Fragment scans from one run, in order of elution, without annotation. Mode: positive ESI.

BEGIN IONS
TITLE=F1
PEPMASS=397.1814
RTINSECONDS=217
118.0669 26
144.0815 25
163.1247 19
164.0726 29
168.1474 12
190.0890 100
197.0564 14
247.1084 13
256.8982 13
267.1844 14
347.0690 13
351.1758 88
352.1770 27
359.8838 15
END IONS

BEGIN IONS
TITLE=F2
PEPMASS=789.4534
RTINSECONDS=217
169.0881 14
230.1254 12
375.2944 16
392.1150 13
470.4933 13
492.7755 16
540.1531 14
570.1040 15
617.2624 15
624.2886 13
635.9686 15
775.7946 14
785.4084 13
789.4552 100
END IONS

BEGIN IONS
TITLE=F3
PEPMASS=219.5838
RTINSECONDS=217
122.0966 50
129.0677 52
134.9670 53
144.0846 49
165.0502 100
168.0261 77
171.0736 52
174.0881 56
176.9773 50
181.0760 53
182.0548 53
186.0478 53
186.0541 50
209.0885 50
END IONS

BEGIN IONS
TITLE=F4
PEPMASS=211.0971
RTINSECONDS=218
106.9634 18
122.9517 44
124.9754 37
133.0525 18
133.9797 100
139.0271 17
140.9613 44
156.9755 26
163.1323 17
163.9644 17
174.9846 17
176.9835 23
182.0548 17
184.0297 25
END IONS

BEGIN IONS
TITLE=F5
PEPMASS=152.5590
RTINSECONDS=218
88.9554 20
101.9662 22
110.9773 24
116.9340 53
117.0717 18
118.9873 21
122.9822 26
124.0125 21
124.9944 21
134.9420 50
136.1084 31
139.0084 100
144.0058 29
145.0178 21
END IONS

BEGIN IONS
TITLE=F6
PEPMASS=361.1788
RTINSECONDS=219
105.0723 22
108.0801 22
116.0682 27
133.0665 30
177.0583 37
185.9015 25
204.0659 100
205.0747 71
210.0248 24
237.1676 22
248.1446 23
256.9014 26
281.1037 23
361.1761 33
END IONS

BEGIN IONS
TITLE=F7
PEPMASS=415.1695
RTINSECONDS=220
161.0976 41
180.1114 41
192.0680 53
220.0236 52
238.0459 100
245.0764 64
274.1140 52
288.1276 64
340.8828 45
354.6963 41
357.8630 41
363.1418 53
371.9630 45
406.1658 41
END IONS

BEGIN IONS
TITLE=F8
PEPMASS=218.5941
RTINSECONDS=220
101.9501 59
161.0016 100
171.0766 56
173.9437 65
174.0513 61
175.0505 58
177.0272 82
181.9895 79
186.0806 61
189.0378 59
192.0353 74
200.2429 72
209.0017 57
210.0473 79
END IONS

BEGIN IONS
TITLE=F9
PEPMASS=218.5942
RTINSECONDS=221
97.9964 33
113.9935 28
134.0982 29
160.0107 31
164.0436 28
166.0507 28
170.9382 29
174.0245 42
176.0458 30
191.9467 34
192.0331 100
200.0007 52
210.0481 38
212.0544 35
END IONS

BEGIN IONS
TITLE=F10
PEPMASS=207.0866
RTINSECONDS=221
107.0501 49
117.9973 37
126.0931 52
136.9418 37
136.9907 35
138.0409 34
150.0968 46
153.0320 38
156.9766 60
161.0647 38
177.0732 38
186.0915 35
190.0681 45
192.0368 100
END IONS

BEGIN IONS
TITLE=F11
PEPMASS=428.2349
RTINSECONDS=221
110.0776 57
137.0629 92
260.1461 66
333.9917 62
342.4241 57
355.6752 71
358.8764 57
381.4535 61
386.8951 78
388.8949 100
408.1898 71
420.4966 58
426.2243 82
428.2334 96
END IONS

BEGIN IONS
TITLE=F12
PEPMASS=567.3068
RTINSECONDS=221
271.0728 14
310.1815 16
356.1595 12
391.1619 12
395.1474 18
396.1569 13
397.2073 12
403.1198 13
525.1887 11
564.2898 13
564.8084 13
565.2173 12
565.3350 14
567.3043 100
END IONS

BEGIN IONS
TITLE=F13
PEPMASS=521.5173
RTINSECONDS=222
239.1178 68
277.0990 52
287.1537 65
379.1550 63
395.4873 58
425.0941 50
425.1208 86
436.1184 65
451.5063 65
487.5388 54
498.5012 100
502.2484 71
507.5067 52
519.2745 59
END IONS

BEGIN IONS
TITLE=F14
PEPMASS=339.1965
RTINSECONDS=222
122.0612 5
136.0764 50
137.0827 6
142.1442 5
152.0719 5
164.0729 100
165.0760 8
182.0843 23
200.0598 5
247.9816 5
263.8797 4
278.9108 6
296.9190 7
301.0367 4
END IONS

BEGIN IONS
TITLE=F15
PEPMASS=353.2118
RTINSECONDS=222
108.0848 10
110.0613 25
110.0985 9
126.0923 12
136.0767 26
138.0939 25
140.1084 18
165.0725 9
170.1210 18
196.0998 100
197.1021 12
214.0876 13
258.8829 12
294.9001 15
END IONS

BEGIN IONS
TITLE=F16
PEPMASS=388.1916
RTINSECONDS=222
112.0875 37
133.0662 100
136.0768 14
175.1306 13
191.0727 95
204.0713 16
233.0941 22
276.8930 20
353.1532 33
354.1531 28
370.1878 16
371.1654 15
372.1767 14
388.1950 24
END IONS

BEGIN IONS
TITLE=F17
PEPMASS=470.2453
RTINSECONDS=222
122.0314 19
137.0606 17
216.1428 18
265.1453 22
300.0465 18
327.8948 19
328.1255 18
341.0739 18
347.6550 18
377.1396 18
448.6928 18
455.2679 19
468.1624 20
470.2484 100
END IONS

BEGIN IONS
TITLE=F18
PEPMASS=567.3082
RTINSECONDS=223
114.0700 18
170.0910 18
231.1500 20
239.1486 24
273.1147 18
332.1212 20
397.0804 20
427.6564 22
467.1494 18
471.0503 18
488.1741 24
498.5054 18
533.2084 21
567.3028 100
END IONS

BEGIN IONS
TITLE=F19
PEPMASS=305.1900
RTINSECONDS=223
96.0838 21
104.0527 13
108.0803 23
112.0912 14
120.0823 72
121.0906 32
124.0767 27
138.0942 36
148.0816 21
180.1047 100
181.1063 23
203.1427 15
217.1693 17
230.9987 14
END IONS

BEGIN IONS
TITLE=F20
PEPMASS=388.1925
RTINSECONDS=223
105.0709 17
112.0875 32
133.0662 100
137.0708 15
175.1244 17
191.0726 89
215.0872 16
221.0931 14
233.0962 21
286.1112 14
311.1303 15
353.1566 25
371.1655 16
388.1963 28
END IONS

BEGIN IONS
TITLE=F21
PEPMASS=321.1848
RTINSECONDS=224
108.0801 99
122.0614 42
124.0775 60
138.0921 95
168.1040 59
180.1056 78
196.0995 100
202.1232 40
216.1032 41
232.0995 93
233.1043 76
244.1366 61
246.1150 45
304.1574 46
END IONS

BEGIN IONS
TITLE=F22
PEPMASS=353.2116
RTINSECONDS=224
110.0624 8
110.0985 9
127.0969 11
136.0772 35
137.0847 8
164.0745 19
196.0989 100
197.1040 19
208.1026 8
224.0226 8
224.8962 9
254.9211 12
263.0248 8
291.9320 10
END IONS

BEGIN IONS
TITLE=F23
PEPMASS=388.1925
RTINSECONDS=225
112.0868 24
133.0667 75
137.0734 12
165.0561 12
173.0647 11
191.0727 100
192.0778 14
209.1057 9
233.0941 16
311.1353 14
353.1534 21
370.1795 13
371.1667 9
388.1892 31
END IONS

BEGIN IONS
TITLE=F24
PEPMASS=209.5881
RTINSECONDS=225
97.9570 41
103.0590 32
115.9718 57
122.9535 33
126.0933 68
149.0599 39
158.9700 55
164.0365 45
174.0264 61
176.9815 69
186.9684 45
192.0350 100
194.9097 46
196.0265 43
END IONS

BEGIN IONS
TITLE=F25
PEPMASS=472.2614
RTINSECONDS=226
126.0915 76
196.1105 33
331.1571 38
332.0486 43
377.1373 37
395.1478 51
396.1616 46
396.9892 34
411.1142 32
435.9356 33
443.7280 34
461.6683 42
470.2410 87
472.2614 100
END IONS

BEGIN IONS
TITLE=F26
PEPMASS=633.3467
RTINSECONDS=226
186.0942 59
249.0891 54
345.1992 53
361.1675 48
395.1525 59
443.1580 52
496.0901 46
500.1009 46
544.7930 50
547.6302 50
554.1605 50
591.1313 49
622.3285 50
633.3511 100
END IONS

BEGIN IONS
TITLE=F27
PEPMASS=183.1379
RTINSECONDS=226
89.9493 36
97.9924 62
106.9637 36
115.9675 99
116.9682 38
122.9505 45
124.0027 35
133.9796 100
136.0774 57
138.9541 56
140.9618 49
142.9711 41
152.9532 59
170.9695 38
END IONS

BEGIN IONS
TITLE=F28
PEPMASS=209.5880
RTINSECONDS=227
115.9689 48
126.0923 61
136.0773 100
140.9610 47
164.0513 30
170.0651 45
174.0231 55
174.0526 28
176.9821 58
180.9287 28
186.9681 65
192.0344 89
193.0414 37
196.0296 48
END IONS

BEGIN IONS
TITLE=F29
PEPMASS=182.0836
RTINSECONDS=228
100.9319 38
101.9514 39
101.9863 34
105.0376 38
106.9637 43
115.9685 36
116.9304 55
122.9513 100
124.9744 38
133.9851 36
136.0807 36
158.9713 60
165.0801 36
176.9786 38
END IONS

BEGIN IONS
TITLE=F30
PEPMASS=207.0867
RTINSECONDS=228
107.0530 36
126.0952 38
137.1375 35
141.0265 47
162.0354 82
166.0789 36
171.0390 100
174.0248 43
180.0463 78
185.0357 67
185.1154 37
189.0488 64
194.0427 52
194.0766 49
END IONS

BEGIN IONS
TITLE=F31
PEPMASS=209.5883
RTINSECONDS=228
108.0843 92
120.9514 74
133.9792 99
136.0810 91
136.9487 85
140.9634 100
147.0717 72
152.0307 69
158.0481 69
158.9751 89
176.0604 68
176.9824 84
191.0599 88
192.0414 78
END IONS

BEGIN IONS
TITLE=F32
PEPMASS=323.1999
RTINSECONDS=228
108.0834 64
109.0884 24
120.0862 23
121.0871 34
122.0966 35
168.1041 25
180.1039 100
181.1082 26
196.1014 33
197.1067 31
220.0695 27
245.1681 31
281.0186 39
301.0747 28
END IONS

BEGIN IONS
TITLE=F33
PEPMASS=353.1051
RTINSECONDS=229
120.0840 48
152.9557 46
155.0421 53
191.0642 100
194.0812 46
207.0818 47
221.1307 56
226.0946 49
257.0865 48
278.0970 47
280.9686 52
312.9155 63
324.9751 47
343.0971 49
END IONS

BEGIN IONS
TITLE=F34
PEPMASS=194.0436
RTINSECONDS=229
97.9570 54
107.0503 80
108.0098 51
124.9735 91
134.9427 100
134.9809 57
151.0492 51
154.9739 51
166.0815 62
167.0344 63
167.1192 62
176.9866 57
177.0508 56
180.0455 96
END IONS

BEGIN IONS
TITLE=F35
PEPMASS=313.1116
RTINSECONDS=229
107.0493 40
107.0893 32
179.0866 59
194.0479 37
203.0832 39
207.0837 52
212.0747 36
221.0994 58
225.0916 100
226.0976 39
253.0934 31
267.1056 53
268.1075 35
277.0885 33
END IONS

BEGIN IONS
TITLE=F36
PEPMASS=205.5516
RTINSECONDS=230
107.0502 67
125.0233 32
130.0395 34
132.0215 28
148.0541 33
154.0332 29
157.0439 48
162.0401 58
167.0276 48
171.0387 77
180.0442 100
185.0403 68
191.0846 42
194.0507 32
END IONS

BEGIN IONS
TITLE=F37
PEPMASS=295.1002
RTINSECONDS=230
129.1220 62
133.0690 57
136.0118 57
150.0017 57
159.0304 62
161.0142 57
173.0620 67
176.9462 63
184.0917 70
204.0685 59
225.0922 82
230.9199 61
267.1041 92
278.9122 100
END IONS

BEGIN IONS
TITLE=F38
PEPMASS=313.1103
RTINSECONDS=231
120.0862 55
149.0637 100
161.0294 88
161.9702 62
203.0832 67
206.9071 56
211.0663 66
214.9274 95
225.0899 58
230.0499 86
243.9272 62
260.9279 61
265.1421 58
288.9352 82
END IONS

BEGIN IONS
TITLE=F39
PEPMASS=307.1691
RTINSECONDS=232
95.0887 33
122.0611 84
126.0929 45
134.9416 29
136.0781 36
138.0920 100
150.0589 48
160.0777 60
202.1219 37
230.1026 39
244.1013 34
244.1349 51
245.9009 36
285.1633 34
END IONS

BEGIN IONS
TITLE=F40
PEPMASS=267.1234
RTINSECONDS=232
110.9752 77
134.9427 94
136.0837 60
137.0606 88
158.9953 60
159.0354 86
162.0639 72
166.0199 100
168.0364 61
179.0837 69
195.0250 65
212.9276 66
216.0463 62
218.9638 69
END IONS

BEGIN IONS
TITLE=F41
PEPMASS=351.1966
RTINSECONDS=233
106.0671 36
134.0635 27
135.0772 33
136.0763 32
148.0784 100
149.0831 44
150.0922 24
166.0879 34
194.0855 25
200.0795 28
203.1577 35
231.1503 57
259.1483 34
285.1405 24
END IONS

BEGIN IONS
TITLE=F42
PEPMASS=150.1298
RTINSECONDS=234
94.0667 13
104.0487 12
104.0629 15
105.0728 11
106.0650 11
116.9311 28
120.0816 32
121.0848 12
134.0980 68
135.1050 100
136.0814 10
136.1064 19
137.1048 12
148.1205 12
END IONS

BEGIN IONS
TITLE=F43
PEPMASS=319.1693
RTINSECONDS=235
105.0724 35
108.0445 33
126.0928 100
127.0983 41
166.0850 46
168.0692 56
169.0776 30
180.1014 34
189.0217 36
198.1168 38
207.0363 51
278.9107 36
285.1608 42
299.1749 40
END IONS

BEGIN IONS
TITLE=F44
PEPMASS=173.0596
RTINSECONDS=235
90.9752 44
105.0805 56
108.9966 52
116.9341 42
118.9700 26
120.9579 42
121.0236 40
129.0700 43
132.9056 62
133.9792 61
134.9437 100
136.9464 48
152.9568 49
156.9659 73
END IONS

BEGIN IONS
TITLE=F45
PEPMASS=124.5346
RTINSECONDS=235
88.9538 33
97.9747 33
97.9922 28
102.0406 24
103.0543 33
105.0699 100
106.0067 33
106.0733 35
106.9616 54
110.9773 30
115.9685 75
116.9339 26
120.9426 33
122.0372 31
END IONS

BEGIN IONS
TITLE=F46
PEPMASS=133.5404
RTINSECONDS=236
91.0556 51
97.9624 30
103.0552 24
105.0711 100
106.0661 21
106.9596 27
113.9659 32
115.0570 37
116.0532 24
116.9323 70
121.0849 21
124.9737 66
125.9530 22
125.9776 23
END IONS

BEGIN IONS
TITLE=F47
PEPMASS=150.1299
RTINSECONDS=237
88.9855 10
91.0541 10
94.0609 11
103.0563 10
105.0703 14
107.0820 13
108.0822 9
119.0742 9
120.0782 18
122.1010 12
134.0998 44
135.1061 100
136.1084 11
150.1297 17
END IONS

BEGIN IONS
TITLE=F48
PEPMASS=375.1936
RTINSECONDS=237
122.0614 28
127.0969 17
148.0764 36
198.0606 18
204.0664 100
205.0676 27
206.0477 25
231.0441 17
272.1176 18
294.9048 24
320.3955 18
335.1821 17
373.1808 22
375.1906 54
END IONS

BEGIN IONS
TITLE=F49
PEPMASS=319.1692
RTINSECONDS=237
126.0944 28
148.0771 49
149.0811 17
166.0883 66
167.0925 30
168.1032 25
176.0746 22
194.0842 100
195.0881 27
230.9352 23
231.1514 17
241.0932 17
256.1040 23
271.1469 20
END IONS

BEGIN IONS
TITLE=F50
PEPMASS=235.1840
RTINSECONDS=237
112.0771 56
120.9842 27
150.9294 26
151.9114 27
174.0229 74
180.0972 28
188.0349 26
192.0343 100
193.0365 33
196.0464 26
200.9284 65
210.0495 54
212.0225 42
218.9332 41
END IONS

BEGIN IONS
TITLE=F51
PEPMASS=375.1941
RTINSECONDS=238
120.0851 22
184.0479 25
204.0644 100
206.0450 20
224.0593 23
232.0950 20
233.1209 17
245.9299 17
252.0630 25
258.8818 16
293.0756 23
359.1301 18
369.0707 23
375.1918 29
END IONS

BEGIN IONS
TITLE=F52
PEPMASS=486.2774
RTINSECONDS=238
133.0663 13
156.0787 18
180.1013 11
196.1117 10
269.1039 12
343.1818 23
345.1482 14
359.2028 26
361.1914 100
362.1922 43
377.1391 10
378.1529 10
484.3070 14
486.2809 48
END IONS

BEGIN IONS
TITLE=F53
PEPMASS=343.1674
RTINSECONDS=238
108.0797 100
133.0658 48
167.0035 50
173.0440 49
182.1085 61
195.9154 47
207.0337 66
215.0587 50
256.1141 50
259.0943 48
265.1064 50
315.1619 58
328.9227 49
343.1656 97
END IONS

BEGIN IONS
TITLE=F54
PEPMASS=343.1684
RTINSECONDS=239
108.0801 78
148.0742 39
150.0929 74
178.0899 37
197.1026 35
204.0323 42
206.0517 39
213.9743 33
222.0431 50
234.0505 65
290.8924 46
297.1592 38
315.1724 53
343.1674 100
END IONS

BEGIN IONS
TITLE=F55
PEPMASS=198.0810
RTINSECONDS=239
120.9564 36
122.9502 45
136.0617 30
140.9608 73
145.0671 45
148.0760 36
154.0725 65
156.9642 40
158.9724 60
163.0767 100
172.0825 30
174.9723 61
175.0755 68
176.9825 38
END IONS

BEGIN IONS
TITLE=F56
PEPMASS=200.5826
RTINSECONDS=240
107.0731 15
122.9503 15
136.0582 24
140.9604 48
145.0666 28
154.0729 28
158.9715 100
159.9681 16
163.0782 28
175.0763 36
176.9836 42
178.9825 20
184.0820 20
192.0396 17
END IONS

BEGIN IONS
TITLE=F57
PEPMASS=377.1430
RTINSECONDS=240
133.0640 46
168.1046 100
180.1078 46
204.0434 49
204.0647 97
232.0944 61
234.0493 82
270.0719 55
276.9036 40
294.9091 57
329.1288 42
342.1369 40
359.1355 68
377.1401 60
END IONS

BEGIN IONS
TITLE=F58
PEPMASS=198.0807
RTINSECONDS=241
108.0884 29
122.9498 37
138.9558 32
140.9606 100
141.9594 25
153.0566 21
156.9640 61
158.9736 51
170.9669 18
174.9766 67
176.9829 75
181.9919 24
182.0527 27
192.9821 19
END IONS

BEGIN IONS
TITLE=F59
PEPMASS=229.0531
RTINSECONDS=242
115.0546 19
122.9999 13
127.0534 16
128.0629 47
129.0710 23
130.0742 13
136.0071 28
139.0568 23
157.0662 100
158.0710 27
167.0781 15
184.0538 37
206.0501 15
212.9218 16
END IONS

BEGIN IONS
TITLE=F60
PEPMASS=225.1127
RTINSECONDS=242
93.0618 49
94.0127 50
101.9501 63
108.0827 49
109.0847 59
116.9296 77
122.9524 78
140.9598 100
147.0452 50
158.0606 50
158.9742 73
181.0894 58
188.0404 50
193.9565 52
END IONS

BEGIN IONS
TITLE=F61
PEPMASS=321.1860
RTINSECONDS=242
108.0840 100
116.9834 31
119.0242 31
126.0907 36
136.0782 97
150.0955 74
178.0884 42
178.0949 33
189.0460 38
196.0974 31
215.9000 32
222.0639 32
244.0809 41
278.9088 42
END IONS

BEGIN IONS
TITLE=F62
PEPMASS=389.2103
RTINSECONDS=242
173.0629 19
179.0011 14
189.0460 17
214.0877 24
230.1356 19
232.0980 100
243.1073 21
246.0468 14
246.1118 53
247.1737 13
251.9841 15
303.8957 15
315.1273 13
371.0904 15
END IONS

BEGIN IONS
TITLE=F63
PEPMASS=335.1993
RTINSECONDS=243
121.0346 13
136.0783 37
164.1150 13
195.0921 14
195.9460 12
205.0182 13
210.1145 100
211.1178 50
229.0338 12
264.1255 12
272.1256 13
273.8948 14
276.9057 14
280.0786 14
END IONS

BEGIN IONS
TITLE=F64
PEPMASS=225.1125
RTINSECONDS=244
93.0580 50
101.9512 100
108.0857 44
116.9789 41
120.9562 47
122.9489 60
140.9624 69
143.0140 47
166.0199 50
169.9483 45
176.9824 94
183.9529 45
208.0337 42
212.9276 71
END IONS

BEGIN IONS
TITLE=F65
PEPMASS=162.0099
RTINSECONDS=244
88.9535 47
91.0550 41
97.9570 53
103.0543 41
106.9637 100
115.9739 44
116.9363 44
118.9374 46
121.0893 47
124.9745 48
127.9419 55
134.0921 41
134.9785 38
142.9902 37
END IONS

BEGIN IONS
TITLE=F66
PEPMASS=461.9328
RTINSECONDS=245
102.0689 100
122.0592 54
124.0824 88
133.0863 100
146.0958 54
166.0866 57
190.1230 61
249.1237 57
297.2247 61
385.1511 55
413.1424 56
414.6931 57
424.0937 57
437.4744 54
END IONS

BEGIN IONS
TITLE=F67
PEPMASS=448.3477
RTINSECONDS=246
143.0949 13
196.0770 11
255.2163 14
263.0463 13
273.2244 71
274.2275 14
278.0008 10
284.1299 11
309.8923 12
384.2954 27
405.2599 11
430.3361 100
431.3423 47
432.3372 13
END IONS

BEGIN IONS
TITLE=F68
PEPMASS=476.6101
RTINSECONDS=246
102.0683 32
124.0807 39
126.0949 38
133.0877 100
144.0768 31
166.0915 42
177.1140 33
188.1059 22
191.7730 26
368.6694 23
379.0900 33
417.4983 23
453.6938 22
464.1175 22
END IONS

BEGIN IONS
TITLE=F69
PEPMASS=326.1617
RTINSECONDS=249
109.1088 23
126.0905 100
127.0989 25
189.0722 22
203.1399 24
204.0742 24
227.0443 24
227.1132 23
238.1432 24
246.1185 23
250.0764 35
262.1078 26
318.1704 39
326.1585 39
END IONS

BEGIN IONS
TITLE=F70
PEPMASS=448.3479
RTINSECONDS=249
128.0767 6
161.1353 6
273.2275 22
307.1098 8
317.0096 6
322.1149 6
351.2190 7
354.0668 8
401.1430 8
401.3152 6
429.3326 10
430.3360 100
431.3415 20
432.3446 8
END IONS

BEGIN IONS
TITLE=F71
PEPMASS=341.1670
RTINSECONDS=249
125.0868 14
126.0929 100
127.0947 23
248.1038 14
256.1201 14
280.2618 14
283.1579 16
299.1587 18
310.1605 53
311.1617 20
320.1610 18
323.1209 16
327.1631 26
328.1553 18
END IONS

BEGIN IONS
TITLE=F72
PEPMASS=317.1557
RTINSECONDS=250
126.0920 100
134.0944 24
170.0833 22
178.0491 24
214.1170 24
218.0496 23
227.1102 24
236.0672 32
246.1120 25
285.9846 25
289.1571 23
299.1647 24
310.1599 36
315.0897 32
END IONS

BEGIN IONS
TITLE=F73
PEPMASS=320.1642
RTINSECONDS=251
93.0701 32
126.0932 69
135.1196 32
143.0830 62
157.1029 48
159.1179 40
199.1490 62
239.1773 80
245.1503 39
256.1141 35
257.1912 100
285.1872 33
296.9279 38
299.1587 51
END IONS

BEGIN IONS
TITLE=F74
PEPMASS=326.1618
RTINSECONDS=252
127.1463 61
149.0623 51
169.0673 54
205.0733 50
214.0769 73
222.0164 50
222.9486 61
234.1552 58
236.0594 50
262.9269 64
291.0451 54
291.7960 50
291.8946 61
326.1641 100
END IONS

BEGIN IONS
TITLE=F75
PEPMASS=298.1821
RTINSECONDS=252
108.0797 46
126.0922 100
127.1001 38
134.0947 26
134.9454 20
166.0848 63
178.0894 29
180.1028 43
195.1167 23
223.0942 23
269.9337 22
272.1510 37
285.1655 38
286.1715 23
END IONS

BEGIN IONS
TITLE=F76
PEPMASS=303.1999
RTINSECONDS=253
117.0690 53
119.0872 87
129.0677 75
149.0523 51
152.0660 51
183.1155 51
198.9154 56
199.1513 68
206.8871 52
239.1868 100
242.9052 54
244.9242 53
252.9253 59
261.0714 59
END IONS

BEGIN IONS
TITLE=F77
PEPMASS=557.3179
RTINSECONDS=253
126.0915 32
131.0718 39
133.0858 100
144.0769 85
146.0931 36
155.1004 52
166.0931 65
177.1143 83
188.1022 77
190.1230 36
210.1182 30
232.1323 38
525.2484 38
557.3148 34
END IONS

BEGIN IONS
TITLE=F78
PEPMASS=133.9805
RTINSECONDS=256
88.9517 19
97.9579 99
106.9925 9
116.9361 36
117.9324 35
118.9656 31
120.0818 38
121.0908 100
124.9766 44
127.9847 34
133.9824 76
END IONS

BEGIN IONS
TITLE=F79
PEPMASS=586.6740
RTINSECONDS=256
102.0667 33
124.0882 31
133.0866 83
144.0809 34
153.0886 37
166.0923 56
178.1129 34
181.0492 46
199.1292 36
299.1811 100
388.1017 33
513.5869 38
543.2147 32
568.2741 36
END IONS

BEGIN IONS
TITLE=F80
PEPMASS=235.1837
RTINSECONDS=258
98.0614 45
105.0805 44
110.9785 58
133.1053 41
136.0768 45
150.0944 42
178.9266 100
182.9420 45
198.9203 59
205.9235 41
213.9423 47
215.0266 55
216.9394 48
222.9397 48
END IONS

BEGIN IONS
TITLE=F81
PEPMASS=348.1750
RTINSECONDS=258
120.0796 15
166.1071 15
168.1035 15
196.0987 15
224.1302 100
246.1337 43
250.8827 18
254.0544 15
268.0960 15
304.8957 16
317.1585 14
337.0392 15
346.1860 97
346.2390 20
END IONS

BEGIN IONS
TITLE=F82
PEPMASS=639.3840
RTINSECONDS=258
144.0759 4
221.1484 4
289.1521 3
343.1655 5
344.1779 16
466.2430 4
468.2561 97
469.2584 29
470.2645 11
514.2972 4
593.3408 100
594.3414 36
595.3461 16
637.3156 4
END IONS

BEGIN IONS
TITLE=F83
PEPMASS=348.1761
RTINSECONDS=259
130.0690 17
168.1035 26
170.0625 16
196.0770 15
196.0988 23
224.1306 100
230.0560 16
241.0838 33
256.0854 32
260.1356 23
276.0861 16
289.1605 16
292.1020 17
346.1793 38
END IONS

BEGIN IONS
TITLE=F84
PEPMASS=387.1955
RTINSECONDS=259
133.1030 24
164.9907 23
193.0954 25
205.0391 23
206.1206 23
236.9990 24
246.1118 100
251.1097 28
259.1808 31
289.0724 24
298.0916 24
316.8927 26
335.7069 26
350.8745 35
END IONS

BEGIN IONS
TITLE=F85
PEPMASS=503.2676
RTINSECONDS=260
126.0982 10
131.0664 11
133.0879 19
188.1106 9
261.1183 10
301.1602 13
307.1435 9
321.1797 9
345.1500 16
356.1145 11
365.9537 9
366.1364 10
424.0341 9
503.2651 100
END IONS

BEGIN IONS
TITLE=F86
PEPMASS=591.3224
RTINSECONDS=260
255.1930 22
299.1801 100
300.1853 69
347.1024 22
352.1297 18
425.2723 43
466.2272 20
466.2594 20
468.2537 29
469.2622 19
470.2693 19
507.7134 17
572.3424 21
591.3252 44
END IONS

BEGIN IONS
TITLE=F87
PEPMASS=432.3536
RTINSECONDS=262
126.0924 58
240.1098 43
249.0923 42
273.2259 53
297.0377 51
307.1064 42
312.9118 56
313.0693 47
359.2573 44
368.8987 44
375.1903 54
393.1640 44
414.3389 80
430.3352 100
END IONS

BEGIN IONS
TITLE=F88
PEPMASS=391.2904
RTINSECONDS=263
95.0886 60
119.0853 85
145.1017 95
149.1328 97
177.1262 90
195.1406 82
207.1419 70
213.0351 60
224.0494 61
227.1898 69
275.2039 90
276.8939 83
312.9055 64
355.2650 100
END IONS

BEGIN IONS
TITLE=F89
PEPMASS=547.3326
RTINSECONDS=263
102.0727 51
213.1309 51
249.1456 63
298.1648 100
298.1858 49
309.1675 76
312.1632 49
362.1147 50
397.2073 68
422.2474 66
423.2547 76
467.5452 55
545.3140 53
545.3513 94
END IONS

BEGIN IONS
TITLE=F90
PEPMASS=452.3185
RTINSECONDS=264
110.0727 35
150.1114 18
156.0782 100
220.1817 22
262.9204 18
309.0625 18
314.1248 18
324.1051 17
328.0596 18
345.9613 18
378.0522 18
406.3112 92
436.2306 20
452.3171 72
END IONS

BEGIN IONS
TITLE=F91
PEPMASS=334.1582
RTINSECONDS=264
150.0992 62
175.0768 54
183.0443 55
212.9276 59
232.9295 91
251.9114 55
263.1457 60
275.1787 55
283.0440 55
289.1300 57
292.8966 58
294.9037 100
299.8983 61
302.1323 61
END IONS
